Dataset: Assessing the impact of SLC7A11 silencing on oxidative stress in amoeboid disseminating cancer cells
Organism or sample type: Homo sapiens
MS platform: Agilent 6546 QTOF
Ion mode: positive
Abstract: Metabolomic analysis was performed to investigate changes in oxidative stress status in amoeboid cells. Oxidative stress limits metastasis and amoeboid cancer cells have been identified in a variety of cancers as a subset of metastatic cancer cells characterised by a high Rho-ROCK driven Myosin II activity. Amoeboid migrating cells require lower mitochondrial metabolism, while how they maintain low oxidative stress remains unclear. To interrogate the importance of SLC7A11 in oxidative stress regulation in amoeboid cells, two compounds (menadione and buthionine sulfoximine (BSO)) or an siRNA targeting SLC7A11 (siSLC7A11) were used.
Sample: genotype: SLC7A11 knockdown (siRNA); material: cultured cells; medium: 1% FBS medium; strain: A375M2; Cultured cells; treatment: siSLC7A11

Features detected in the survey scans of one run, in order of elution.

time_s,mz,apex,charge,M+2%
1167,521.205,5.5e3,-,-
1168,600.263,1.1e4,1,-
1168,594.313,1.0e4,1,-
1168,572.331,8.1e3,1,-
1168,508.337,6.1e3,-,-
1168,129.069,5.9e3,-,-
1168,291.192,5.3e3,-,-
1168,406.253,5.0e3,-,-
1169,556.300,2.4e4,1,-
1169,564.334,1.4e4,1,-
1169,584.484,1.3e4,1,-
1169,415.207,1.2e4,1,-
1169,359.211,9.4e3,-,-
1169,415.282,7.1e3,-,-
1170,419.201,1.0e4,-,-
1170,881.364,5.1e3,-,-
1171,189.126,1.0e4,-,-
1171,477.207,5.2e3,-,-
1172,493.238,2.4e4,1,-
1172,249.183,2.4e4,1,-
1172,562.319,6.6e3,-,-
1172,621.380,5.1e3,-,-
1172,916.776,4.9e3,-,-
1173,721.503,5.0e3,1,-
1174,352.244,2.3e4,1,-
1174,270.241,6.4e3,-,-
1174,837.342,6.1e3,1,-
1175,269.207,6.5e3,-,-
1175,318.238,5.1e3,-,-
1175,806.558,5.1e3,-,-
1176,457.275,7.9e3,-,-
1177,556.272,1.0e4,-,-
1177,577.201,9.5e3,-,-
1177,533.397,5.3e3,-,-
1177,251.142,4.9e3,-,-
1178,235.131,2.2e4,1,-
1178,357.259,1.1e4,1,-
1178,598.294,5.9e3,-,-
1179,203.105,2.2e4,1,-
1179,277.178,2.1e4,1,-
1179,435.196,1.9e4,-,-
1179,575.331,1.4e4,1,-
1179,471.290,1.0e4,1,-
1179,179.105,1.0e4,-,-
1179,322.236,1.0e4,-,-
1179,175.111,8.1e3,-,-
1179,595.239,6.8e3,-,-
1179,209.152,6.2e3,-,-
1180,367.148,6.0e3,-,-
1181,575.214,6.3e3,-,-
1181,845.518,6.1e3,1,-
1181,361.345,5.0e3,-,-
1182,498.253,1.3e4,-,-
1182,633.450,9.5e3,-,-
1182,367.164,8.6e3,-,-
1182,773.359,6.5e3,1,-
1182,433.231,4.8e3,-,-
1183,571.219,8.4e3,-,-
1183,460.412,8.2e3,-,-
1183,841.348,6.7e3,1,-
1183,345.183,6.0e3,-,-
1184,365.113,1.6e4,-,-
1184,665.558,1.2e4,1,-
1184,801.493,8.4e3,1,-
1184,539.213,5.0e3,-,-
1185,558.268,6.1e3,-,-
1185,634.457,5.3e3,-,-
1185,499.220,4.8e3,-,-
1186,1163.752,7.2e3,-,-
1186,833.377,4.9e3,-,-
1186,752.510,4.9e3,-,-
1186,701.308,4.9e3,-,-
1187,757.466,1.4e4,1,-
1187,408.306,1.1e4,-,-
1187,887.389,4.9e3,1,-
1188,530.420,9.4e3,-,-
1188,429.318,5.2e3,-,-
1189,399.235,1.9e4,1,-
1189,437.191,1.8e4,1,-
1189,416.263,1.5e4,1,-
1189,458.284,1.0e4,1,-
1189,502.287,8.0e3,-,-
1189,480.306,6.3e3,1,-
1189,262.142,5.9e3,-,-
1189,709.468,5.0e3,-,-
1190,713.441,1.9e4,1,-
1190,590.427,5.8e3,-,-
1190,708.486,5.6e3,-,-
1191,526.273,1.7e4,1,-
1191,512.283,1.5e4,1,-
1191,955.425,1.3e4,1,-
1191,641.558,1.2e4,1,-
1191,225.111,1.2e4,-,-
1191,467.224,1.0e4,1,-
1191,565.294,9.1e3,-,-
1191,1099.561,6.3e3,1,-
1191,680.298,4.9e3,-,-
1193,293.173,2.1e4,1,-
1193,669.415,2.0e4,-,-
1193,565.229,1.7e4,-,-
1193,664.457,8.2e3,1,-
1193,480.403,7.5e3,-,-
1194,519.410,1.5e4,-,-
1194,594.293,7.2e3,-,-
1194,667.574,6.1e3,-,-
1196,691.326,1.2e4,-,-
1196,507.232,1.1e4,-,-
1196,626.391,1.0e4,-,-
1197,591.542,1.1e4,-,-
